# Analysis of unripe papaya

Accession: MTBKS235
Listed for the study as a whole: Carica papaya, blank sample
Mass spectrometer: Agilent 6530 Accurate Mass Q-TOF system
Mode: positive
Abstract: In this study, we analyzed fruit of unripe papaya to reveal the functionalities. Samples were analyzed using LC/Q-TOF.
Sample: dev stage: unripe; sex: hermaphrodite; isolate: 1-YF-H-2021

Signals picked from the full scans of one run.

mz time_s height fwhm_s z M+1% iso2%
157.966 819 2.3e3 91 - - -
122.053 819 2.5e3 21 - - -
130.966 819 1.9e3 54 - - -
191.957 820 1.6e3 1 - - -
176.930 820 2.1e3 24 - - -
125.096 821 1.4e3 5 - - -
172.970 822 1.5e3 9 - - -
249.997 822 1.4e3 2 - - -
345.149 822 1.3e3 2 - - -
249.995 822 1.6e3 17 - - -
186.960 822 1.5e3 5 - - -
114.982 822 1.4e3 16 - - -
182.981 823 1.9e3 8 - - -
142.960 823 1.4e3 5 - - -
99.968 823 1.2e3 4 - - -
200.000 823 1.3e3 5 - - -
959.963 824 1.5e3 21 - - -
158.001 828 2.6e3 26 - - -
140.953 829 2.7e3 12 - - -
142.962 830 1.6e3 13 - - -
199.999 832 1.4e3 26 - - -
186.958 832 1.6e3 3 - - -
124.962 832 1.3e3 18 - - -
182.980 832 1.9e3 5 - - -
99.926 833 1.4e3 31 - - -
139.966 837 1.4e3 3 - - -
186.958 837 1.3e3 3 - - -
200.001 837 1.2e3 2 - - -
343.222 838 2.3e3 7 - - -
122.053 840 2.5e3 21 - - -
249.995 840 1.4e3 9 - - -
176.932 840 1.4e3 1 - - -
133.066 844 1.3e3 2 - - -
186.960 844 1.3e3 4 - - -
182.981 845 2.5e3 21 - - -
111.983 845 1.7e3 26 - - -
142.962 845 1.4e3 10 - - -
176.930 846 1.3e3 21 - - -
385.251 847 2.7e3 6 - - -
112.957 848 1.5e3 41 - - -
131.929 849 1.5e3 10 - - -
154.966 851 1.4e3 8 - - -
186.962 851 1.3e3 2 - - -
121.139 852 1.5e3 8 - - -
385.254 853 1.3e3 3 - - -
130.968 854 1.5e3 5 - - -
370.232 854 1.4e3 4 - - -
142.962 854 1.2e3 12 - - -
121.139 855 1.5e3 7 - - -
959.964 855 1.4e3 20 - - -
186.959 857 1.6e3 5 - - -
124.964 857 1.2e3 1 - - -
117.935 858 1.5e3 28 - - -
200.000 858 1.2e3 7 - - -
182.983 859 1.9e3 3 - - -
112.957 860 1.2e3 17 - - -
209.138 861 2.4e3 7 - - -
182.980 862 1.8e3 3 - - -
131.930 863 1.5e3 11 - - -
99.926 863 1.5e3 21 - - -
232.979 866 1.4e3 8 - - -
100.933 867 1.2e3 4 - - -
420.249 868 2.5e3 11 - - -
199.999 868 1.3e3 23 - - -
959.965 871 1.2e3 6 - - -
186.962 871 1.2e3 2 - - -
418.405 871 1.5e3 4 - - -
300.094 872 1.5e3 5 - - -
186.959 874 1.4e3 15 - - -
136.062 874 2.9e3 5 - - -
315.106 876 1.9e3 5 - - -
139.966 876 1.2e3 7 - - -
114.981 876 1.2e3 6 - - -
186.962 877 1.4e3 4 - - -
418.405 877 1.3e3 1 - - -
122.053 877 2.4e3 21 - - -
109.944 877 1.5e3 32 - - -
337.089 877 1.3e3 5 - - -
77.501 878 1.2e3 3 - - -
274.201 878 1.9e3 5 - - -
70.958 879 1.2e3 24 - - -
59.050 879 1.7e3 23 - - -
147.042 879 1.2e3 7 - - -
296.170 880 2.2e3 5 - - -
117.091 880 1.9e3 6 - - -
154.965 880 1.4e3 3 - - -
301.124 881 1.5e3 5 - - -
186.957 881 1.3e3 2 - - -
182.983 881 1.9e3 6 - - -
371.217 883 1.4e3 5 - - -
99.926 884 1.2e3 22 - - -
159.088 884 1.3e3 6 - - -
146.060 884 1.5e3 7 - - -
87.925 885 1.7e3 10 - - -
209.091 885 1.5e3 4 - - -
959.964 885 1.2e3 7 - - -
140.953 886 2.8e3 54 - - -
189.073 886 1.6e3 5 - - -
124.963 887 1.2e3 20 - - -
182.981 888 1.9e3 10 - - -
135.102 888 1.2e3 21 - - -
112.957 888 1.2e3 9 - - -
77.502 889 1.2e3 7 - - -
154.968 889 1.2e3 3 - - -
142.962 890 1.2e3 5 - - -
485.176 891 1.8e3 4 - - -
131.930 891 1.3e3 28 - - -
182.980 893 1.9e3 4 - - -
186.959 893 1.5e3 6 - - -
419.407 893 2.1e3 2 - - -
421.253 894 1.4e3 5 - - -
172.973 894 1.4e3 19 - - -
112.956 894 1.2e3 6 - - -
238.179 895 1.3e3 4 - - -
142.960 895 1.4e3 4 - - -
111.984 896 1.6e3 51 - - -
257.193 896 2.4e3 6 - - -
113.963 896 2.0e3 124 - - -
130.966 897 1.9e3 54 - - -
238.181 897 1.2e3 3 - - -
109.944 898 1.3e3 9 - - -
218.101 898 1.8e3 5 - - -
182.979 899 1.6e3 5 - - -
77.502 902 1.2e3 4 - - -
186.958 902 1.5e3 11 - - -
154.965 902 1.2e3 2 - - -
121.139 903 1.5e3 15 - - -
231.169 904 1.5e3 4 - - -
182.984 904 2.0e3 2 - - -
357.238 905 1.6e3 5 - - -
172.974 905 1.4e3 6 - - -
130.967 905 1.7e3 42 - - -
550.284 905 2.5e3 5 - - -
158.001 907 3.0e3 74 - - -
122.053 907 3.0e3 13 - - -
142.961 907 1.2e3 8 - - -
286.202 908 2.6e3 6 - - -
59.050 908 1.4e3 40 - - -
199.999 909 1.4e3 8 - - -
157.997 910 2.4e3 2 - - -
112.957 910 1.4e3 10 - - -
163.039 911 1.5e3 5 - - -
113.963 912 1.6e3 16 - - -
158.001 914 3.1e3 83 - - -
135.101 914 2.1e3 23 - - -
186.961 915 1.3e3 1 - - -
157.967 916 1.7e3 3 - - -
147.043 916 1.6e3 7 - - -
112.957 918 1.3e3 18 - - -
175.976 918 2.6e3 92 - - -
515.148 918 2.1e3 5 - - -
131.930 919 1.3e3 14 - - -
182.981 919 1.9e3 15 - - -
121.139 920 1.6e3 13 - - -
99.925 923 1.4e3 18 - - -
124.962 925 1.2e3 6 - - -
364.103 925 1.9e3 5 - - -
106.065 926 2.0e3 5 - - -
438.078 926 2.3e3 4 - - -
186.960 928 1.2e3 3 - - -
122.053 928 2.6e3 21 - - -
142.962 928 1.2e3 1 - - -
182.977 929 1.2e3 2 - - -
667.299 930 1.4e3 5 - - -
186.956 931 1.3e3 2 - - -
959.964 931 1.2e3 21 - - -
959.964 933 1.3e3 9 - - -
131.930 934 1.2e3 13 - - -
88.932 935 1.2e3 21 - - -
312.165 935 1.3e3 5 - - -
99.925 935 1.4e3 6 - - -
126.965 937 1.2e3 3 - - -
111.984 938 1.5e3 50 - - -
121.139 939 1.4e3 6 - - -
177.053 939 1.3e3 6 - - -
87.926 939 1.8e3 14 - - -
327.227 939 1.3e3 4 - - -
109.945 940 1.5e3 8 - - -
112.957 940 1.2e3 5 - - -
420.258 940 1.2e3 2 - - -
186.958 942 1.3e3 7 - - -
272.186 942 2.4e3 2 - - -
99.926 942 1.3e3 9 - - -
182.981 945 1.8e3 23 - - -
113.963 946 1.8e3 54 - - -
157.965 946 1.8e3 62 - - -
959.964 947 1.2e3 10 - - -
254.174 947 2.1e3 6 - - -
182.979 951 1.5e3 7 - - -
391.159 953 1.6e3 4 - - -
520.238 954 2.4e3 6 1 28 -
130.969 954 1.2e3 4 - - -
88.932 955 1.4e3 17 - - -
182.981 958 1.4e3 6 - - -
416.099 959 1.4e3 5 - - -
186.958 959 1.2e3 6 - - -
344.132 960 2.0e3 4 - - -
140.953 962 2.9e3 50 - - -
121.139 963 1.6e3 20 - - -
182.978 964 1.4e3 2 - - -
88.932 965 1.2e3 9 - - -
70.957 965 1.6e3 1 - - -
186.955 965 1.2e3 4 - - -
374.216 966 2.1e3 3 - - -
122.053 968 2.7e3 21 - - -
117.935 969 1.3e3 32 - - -
130.967 969 1.6e3 25 - - -
460.252 970 1.5e3 7 - - -
124.962 970 1.3e3 14 - - -
186.959 971 1.3e3 2 - - -
223.154 972 2.8e3 5 - - -
111.984 974 1.3e3 42 - - -
220.169 975 2.1e3 5 - - -
274.201 976 1.3e3 9 - - -
257.321 976 3.0e3 2 - - -
182.981 976 1.7e3 8 - - -
491.346 977 2.7e3 7 - - -
182.977 978 1.2e3 4 - - -
114.091 979 1.3e3 34 - - -
99.926 979 1.3e3 14 - - -
186.957 982 1.3e3 8 - - -
99.927 982 1.2e3 1 - - -
288.145 983 1.9e3 4 - - -
752.297 983 1.2e3 5 - - -
182.977 983 1.2e3 1 - - -
182.982 985 1.7e3 2 - - -
246.176 985 1.5e3 4 - - -
238.180 986 1.4e3 5 - - -
622.305 987 1.5e3 6 - - -
117.091 989 1.2e3 16 - - -
186.958 990 1.2e3 6 - - -
147.043 990 2.0e3 6 - - -
420.185 991 2.4e3 5 - - -
131.930 993 1.3e3 8 - - -
109.945 993 1.2e3 3 - - -
130.967 993 1.4e3 21 - - -
122.053 993 2.6e3 21 - - -
182.979 994 1.4e3 5 - - -
109.943 994 1.4e3 2 - - -
157.966 995 1.9e3 17 - - -
319.205 995 2.0e3 5 - - -
109.945 996 1.3e3 5 - - -
59.050 998 1.9e3 5 - - -
182.982 998 1.4e3 1 - - -
150.045 998 1.5e3 36 - - -
113.965 998 1.4e3 7 - - -
182.983 999 1.6e3 2 - - -
158.001 1000 2.7e3 18 - - -
131.928 1000 1.3e3 1 - - -
113.963 1001 1.5e3 12 - - -
186.959 1001 1.2e3 6 - - -
131.929 1004 1.2e3 2 - - -
329.215 1004 3.0e3 7 - - -
109.944 1004 1.2e3 25 - - -
193.143 1004 2.8e3 35 - - -
128.952 1004 2.5e3 21 - - -
147.043 1005 2.6e3 6 - - -
493.363 1005 1.7e3 6 - - -
130.966 1005 1.3e3 10 - - -
247.186 1005 1.7e3 6 - - -
655.417 1005 1.6e3 7 - - -
238.182 1005 1.2e3 10 - - -
182.974 1006 1.3e3 4 - - -
186.960 1007 1.3e3 1 - - -
238.177 1007 1.2e3 4 - - -
182.982 1008 1.5e3 1 - - -
257.193 1008 1.4e3 10 - - -
150.045 1009 1.3e3 7 - - -
122.053 1010 2.5e3 21 - - -
158.001 1012 3.1e3 63 - - -
121.139 1012 1.6e3 21 - - -
88.932 1012 1.4e3 49 - - -
186.956 1012 1.3e3 5 - - -
182.981 1013 1.7e3 7 - - -
99.926 1014 1.7e3 7 - - -
340.211 1015 2.0e3 3 - - -
113.962 1015 1.3e3 4 - - -
128.952 1016 1.9e3 9 - - -
177.054 1017 1.6e3 5 - - -
130.967 1017 1.3e3 6 - - -
182.977 1018 1.4e3 3 - - -
506.258 1018 2.2e3 4 - - -
446.185 1019 1.7e3 3 - - -
450.136 1020 2.1e3 5 - - -
194.082 1020 1.2e3 2 - - -
136.076 1021 1.4e3 5 - - -
128.950 1021 1.7e3 1 - - -
113.963 1022 1.8e3 23 - - -
121.138 1022 1.4e3 2 - - -
182.978 1023 1.5e3 6 - - -
382.170 1023 1.3e3 3 - - -
112.958 1023 1.2e3 7 - - -
128.951 1024 2.0e3 11 - - -
182.982 1024 1.6e3 4 - - -
109.944 1026 1.2e3 11 - - -
77.501 1028 1.2e3 6 - - -
111.984 1029 1.6e3 36 - - -
328.209 1030 1.8e3 2 - - -
130.967 1030 1.5e3 34 - - -
760.226 1032 1.5e3 5 - - -
795.176 1032 1.2e3 5 - - -
419.253 1032 2.0e3 6 - - -
230.101 1032 1.5e3 3 - - -
779.198 1032 2.6e3 6 - - -
418.134 1033 2.4e3 4 1 31 -
406.074 1033 1.7e3 4 - - -
665.076 1033 1.5e3 4 - - -
449.107 1033 1.2e3 4 - - -
811.138 1034 2.2e3 5 - - -
847.112 1034 2.1e3 6 - - -
381.174 1035 1.2e3 3 - - -
128.951 1035 1.7e3 3 - - -
175.976 1038 1.9e3 28 - - -
59.051 1038 1.4e3 5 - - -
182.983 1038 1.2e3 2 - - -
238.178 1039 1.5e3 7 - - -
113.964 1041 1.4e3 3 - - -
238.176 1041 1.5e3 6 - - -
88.932 1043 1.3e3 6 - - -
99.925 1043 1.2e3 7 - - -
128.951 1044 1.9e3 50 - - -
244.181 1044 1.6e3 7 - - -
131.930 1045 1.3e3 7 - - -
109.944 1047 1.3e3 25 - - -
504.117 1048 1.7e3 5 - - -
124.962 1048 1.3e3 25 - - -
318.095 1048 1.8e3 5 - - -
314.142 1049 1.5e3 4 - - -
255.184 1049 1.2e3 7 - - -
246.679 1050 2.6e3 7 - - -
492.348 1051 1.9e3 3 - - -
182.982 1051 1.6e3 5 - - -
157.966 1052 1.6e3 11 - - -
282.204 1052 1.2e3 2 - - -
182.979 1053 1.7e3 3 - - -
59.051 1053 1.3e3 6 - - -
473.336 1055 1.5e3 8 - - -
131.929 1056 1.2e3 6 - - -
111.983 1056 1.3e3 11 - - -
181.049 1056 2.0e3 4 - - -
121.139 1058 1.7e3 20 - - -
256.189 1058 1.3e3 4 - - -
246.176 1058 2.0e3 2 - - -
294.186 1058 1.5e3 5 - - -
294.191 1058 1.4e3 4 - - -
248.189 1059 1.9e3 7 - - -
493.360 1060 2.1e3 6 - - -
280.192 1060 2.4e3 6 - - -
99.926 1060 1.3e3 26 - - -
111.984 1060 1.2e3 15 - - -
267.183 1061 2.7e3 5 - - -
280.693 1061 1.5e3 2 - - -
182.979 1061 1.5e3 6 - - -
59.051 1061 1.2e3 5 - - -
247.309 1061 1.2e3 3 - - -
493.365 1061 2.3e3 3 - - -
122.053 1062 2.6e3 21 - - -
408.302 1063 1.6e3 2 - - -
236.164 1063 3.1e3 5 - - -
192.174 1063 1.6e3 6 - - -
109.090 1064 1.3e3 7 - - -
110.096 1064 1.6e3 7 - - -
674.168 1064 1.3e3 4 - - -
108.081 1064 2.6e3 7 - - -
224.165 1064 1.2e3 4 - - -
133.014 1064 1.4e3 16 - - -
124.112 1065 2.7e3 6 - - -
380.278 1065 3.0e3 7 1 34 -
240.190 1065 2.2e3 4 - - -
210.177 1065 1.9e3 4 - - -
151.042 1065 1.3e3 11 - - -
408.296 1066 1.9e3 7 - - -
131.930 1066 1.3e3 33 - - -
478.361 1066 2.5e3 9 - - -
122.096 1067 1.8e3 8 - - -
924.014 1069 3.1e3 21 - - -
70.958 1071 1.3e3 12 - - -
182.979 1071 1.6e3 11 - - -
98.961 1072 1.2e3 4 - - -
99.926 1073 1.3e3 5 - - -
157.965 1075 1.4e3 13 - - -
182.982 1076 1.6e3 4 - - -
374.145 1077 3.0e3 4 - - -
182.978 1078 1.6e3 4 - - -
111.985 1078 1.2e3 8 - - -
122.053 1079 2.7e3 21 - - -
487.353 1080 1.6e3 12 - - -
109.944 1080 1.2e3 19 - - -
244.682 1080 1.4e3 8 - - -
286.199 1081 1.3e3 2 - - -
279.181 1082 1.6e3 5 - - -
238.806 1082 1.4e3 6 - - -
113.963 1083 1.8e3 7 - - -
612.162 1083 1.3e3 3 - - -
182.978 1084 1.4e3 6 - - -
175.975 1087 1.7e3 11 - - -
140.953 1087 3.0e3 90 - - -
151.042 1087 1.3e3 18 - - -
99.926 1088 1.2e3 25 - - -
207.086 1088 1.3e3 13 - - -
